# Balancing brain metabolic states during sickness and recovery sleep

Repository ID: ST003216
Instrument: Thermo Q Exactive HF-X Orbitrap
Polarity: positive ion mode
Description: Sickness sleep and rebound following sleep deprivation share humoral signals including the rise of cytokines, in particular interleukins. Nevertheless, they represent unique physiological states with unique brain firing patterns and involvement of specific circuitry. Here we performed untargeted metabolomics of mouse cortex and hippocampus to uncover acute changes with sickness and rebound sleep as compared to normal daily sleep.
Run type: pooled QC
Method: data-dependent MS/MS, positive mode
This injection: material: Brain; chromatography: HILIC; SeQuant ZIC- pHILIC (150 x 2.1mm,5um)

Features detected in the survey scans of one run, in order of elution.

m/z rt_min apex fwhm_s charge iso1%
119.0895 5.91 2.7e6 3 - -
204.0990 5.93 1.1e6 9 - -
242.1576 5.93 3.5e5 72 - -
171.1127 5.94 7.5e6 4 - -
204.1172 5.94 1.2e6 11 - -
322.1061 5.94 8.6e5 16 - -
204.1125 5.94 4.0e5 18 - -
204.1338 5.94 3.8e5 6 - -
162.0759 5.95 6.5e6 3 - -
204.1144 5.95 8.4e5 12 - -
132.1139 5.95 4.2e5 10 - -
204.1063 5.95 3.9e5 11 - -
315.1579 5.95 3.5e5 18 - -
92.1101 5.97 6.0e6 5 - -
86.0963 5.98 6.4e6 7 - -
125.0708 5.98 4.5e6 104 - -
118.0834 5.98 6.6e5 6 - -
133.1051 5.99 3.3e6 14 1 7
241.1543 5.99 2.6e6 88 - -
204.1318 5.99 5.3e5 11 - -
213.0945 5.99 4.0e5 30 - -
92.1101 6.01 6.9e6 3 - -
204.1172 6.01 2.1e6 12 - -
138.1156 6.01 1.7e6 12 - -
205.1205 6.01 9.2e5 16 1 13
130.0498 6.02 2.7e6 22 - -
145.0494 6.02 1.3e6 15 - -
201.0868 6.02 5.1e5 26 - -
212.0996 6.02 5.0e5 20 - -
132.0901 6.02 3.9e5 10 - -
194.0844 6.04 7.9e6 4 - -
85.0283 6.04 3.4e6 15 1 5
157.0607 6.04 2.4e6 27 1 8
84.0443 6.04 9.8e5 16 - -
144.1018 6.04 9.3e5 17 - -
101.0708 6.04 9.2e5 77 - -
116.0705 6.04 8.5e5 18 - -
112.0868 6.04 6.7e5 5 - -
97.0759 6.04 5.2e5 4 - -
99.0552 6.04 5.2e5 3 - -
212.0691 6.04 5.1e5 24 - -
132.0892 6.04 3.7e5 15 - -
92.1101 6.05 5.4e6 3 - -
118.0754 6.05 6.9e5 12 - -
118.0964 6.07 7.5e5 11 - -
119.0897 6.08 3.9e6 4 - -
137.0457 6.08 2.4e6 3 - -
204.1183 6.08 1.7e6 9 - -
204.1005 6.08 1.3e6 6 1 14
204.1301 6.09 9.9e5 10 - -
118.0761 6.09 7.1e5 10 - -
118.0886 6.09 5.1e5 6 - -
152.1280 6.11 4.8e6 15 - -
83.0602 6.11 1.2e6 42 - -
202.1800 6.12 5.5e6 3 1 10
92.1101 6.12 3.8e6 3 - -
268.1035 6.12 3.2e6 3 - -
204.1470 6.12 1.4e6 13 - -
123.0552 6.12 1.1e6 4 - -
212.1005 6.12 6.8e5 31 - -
119.0854 6.12 3.7e5 10 - -
88.0756 6.13 7.5e6 13 - -
135.1014 6.13 4.3e6 46 - -
201.0520 6.13 2.7e6 28 - -
212.1194 6.13 5.5e5 18 - -
190.1072 6.15 2.5e6 53 - -
144.1382 6.15 5.0e5 16 - -
114.0661 6.16 3.7e6 11 - -
130.0862 6.16 7.5e5 30 - -
149.0232 6.18 7.1e6 22 - -
92.1101 6.21 4.7e6 5 - -
114.0661 6.24 3.3e6 5 - -
315.1486 6.24 9.5e5 14 - -
92.1101 6.26 7.6e6 3 - -
212.0900 6.28 5.9e5 12 - -
314.1453 6.29 7.4e6 14 - -
138.0427 6.29 1.7e6 12 - -
270.0850 6.29 4.2e5 11 - -
307.0433 6.30 3.6e6 13 1 10
291.0694 6.30 2.7e6 14 1 14
210.1334 6.30 2.4e6 145 - -
372.1506 6.30 1.5e6 14 1 19
537.1677 6.30 1.2e6 9 1 15
144.9820 6.30 8.3e5 87 - -
400.1819 6.30 5.3e5 8 - -
146.9802 6.30 4.7e5 80 - -
575.1237 6.30 3.5e5 10 - -
270.0908 6.32 3.7e6 12 - -
83.0602 6.32 1.4e6 9 - -
559.1496 6.32 8.9e5 8 1 20
195.0877 6.32 8.1e5 168 - -
407.1989 6.33 7.8e5 11 1 12
88.0756 6.35 7.4e6 5 - -
86.0963 6.35 5.6e6 5 - -
114.0661 6.35 3.4e6 6 - -
175.0711 6.35 1.2e6 14 - -
137.0586 6.35 1.1e6 10 - -
137.0432 6.35 9.8e5 4 - -
137.0318 6.36 5.0e5 4 - -
167.1541 6.38 3.4e6 13 - -
212.0887 6.39 5.5e5 31 - -
86.0963 6.41 4.0e6 7 - -
167.1542 6.41 3.7e6 4 - -
139.0500 6.41 1.1e6 25 - -
133.0719 6.41 3.9e5 8 - -
212.0707 6.42 5.6e5 11 - -
139.1119 6.42 3.5e5 6 - -
138.0547 6.43 5.6e6 5 - -
212.0995 6.43 6.1e5 13 - -
202.1799 6.45 2.6e6 3 - -
268.1035 6.45 1.8e6 3 - -
137.0806 6.45 6.0e5 3 - -
212.1198 6.46 5.6e5 22 - -
223.0340 6.47 5.1e5 34 - -
248.1489 6.49 5.4e6 13 1 10
114.0661 6.49 3.4e6 27 - -
139.1223 6.49 2.8e6 28 - -
392.1478 6.49 1.7e6 7 1 16
83.0603 6.49 1.1e6 42 - -
212.0690 6.49 5.6e5 13 - -
246.1097 6.49 4.0e5 14 - -
148.0426 6.50 1.2e6 13 - -
156.0872 6.50 4.1e5 12 - -
133.0316 6.52 4.9e6 7 1 5
155.0687 6.52 2.4e6 13 - -
139.1117 6.52 4.1e5 41 - -
190.1072 6.53 2.9e6 5 - -
104.0527 6.53 1.3e6 12 - -
152.0540 6.54 1.3e6 13 - -
155.0750 6.54 8.1e5 14 - -
107.0653 6.54 4.7e5 13 - -
157.0714 6.54 4.4e5 13 - -
133.0317 6.56 4.5e6 7 1 5
214.0906 6.56 3.9e6 66 - -
109.0632 6.56 2.5e6 13 - -
158.0678 6.56 2.4e6 13 - -
250.0506 6.56 1.7e6 159 - -
222.1251 6.56 6.0e5 20 - -
156.0567 6.56 3.9e5 13 - -
152.1280 6.57 4.1e6 31 - -
151.0616 6.57 1.5e6 13 1 10
122.0810 6.57 1.4e6 88 - -
156.0751 6.57 4.3e5 6 - -
204.1229 6.59 4.7e6 3 - -
190.1072 6.59 4.0e6 8 1 7
154.0564 6.59 2.6e6 13 - -
202.1800 6.59 1.9e6 3 - -
268.1036 6.59 1.4e6 4 - -
212.0894 6.60 6.1e5 22 - -
156.0682 6.60 3.9e5 12 - -
212.1008 6.63 7.2e5 36 - -
158.0447 6.63 5.0e5 13 - -
167.1542 6.66 4.5e6 12 - -
224.1126 6.66 4.5e6 8 1 8
206.1023 6.69 1.0e6 10 - -
172.1160 6.69 7.5e5 176 - -
257.1525 6.70 1.7e6 95 - -
214.0906 6.71 4.2e6 4 - -
246.1301 6.71 2.3e6 10 2 19
261.1442 6.71 3.8e5 8 - -
491.2526 6.73 1.7e6 10 1 26
124.0869 6.79 6.2e6 11 - -
139.1229 6.79 4.1e6 19 - -
140.1433 6.79 2.6e6 19 - -
245.1605 6.80 1.2e6 12 1 11
152.1280 6.83 4.0e6 10 - -
126.0548 6.83 4.4e5 7 - -
171.1127 6.84 7.8e6 4 - -
227.0787 6.86 6.0e5 10 - -
243.0527 6.86 4.9e5 10 - -
132.0807 6.86 4.0e5 10 - -
167.1542 6.87 6.6e6 13 - -
159.0916 6.87 1.9e6 10 - -
487.1775 6.87 1.1e6 7 1 22
146.0599 6.87 9.2e5 9 - -
118.0650 6.87 6.9e5 10 - -
126.0548 6.87 5.4e5 15 - -
124.0869 6.89 5.8e6 24 - -
224.1278 6.89 2.7e6 15 1 10
144.0807 6.89 6.8e5 9 - -
130.0651 6.89 6.4e5 12 - -
267.1546 6.89 5.6e5 15 - -
455.1798 6.89 4.0e5 10 - -
204.0866 6.90 3.2e6 16 1 8
212.0891 6.90 8.0e5 27 - -
186.0760 6.92 1.2e6 16 1 9
222.0970 6.92 9.1e5 16 - -
144.0654 6.92 4.5e5 25 - -
282.0828 6.92 3.7e5 8 - -
167.1541 6.93 6.7e6 3 - -
128.1069 6.93 5.7e6 21 - -
122.0811 6.93 1.3e6 18 - -
124.0998 6.93 3.5e5 3 - -
139.1229 6.96 4.7e6 9 - -
114.0661 6.98 3.0e6 15 - -
245.0765 6.98 1.4e6 10 - -
209.0556 6.98 5.3e5 10 - -
72.0807 7.00 1.2e6 3 - -
148.0967 7.00 1.1e6 16 1 8
139.1229 7.02 5.3e6 6 - -
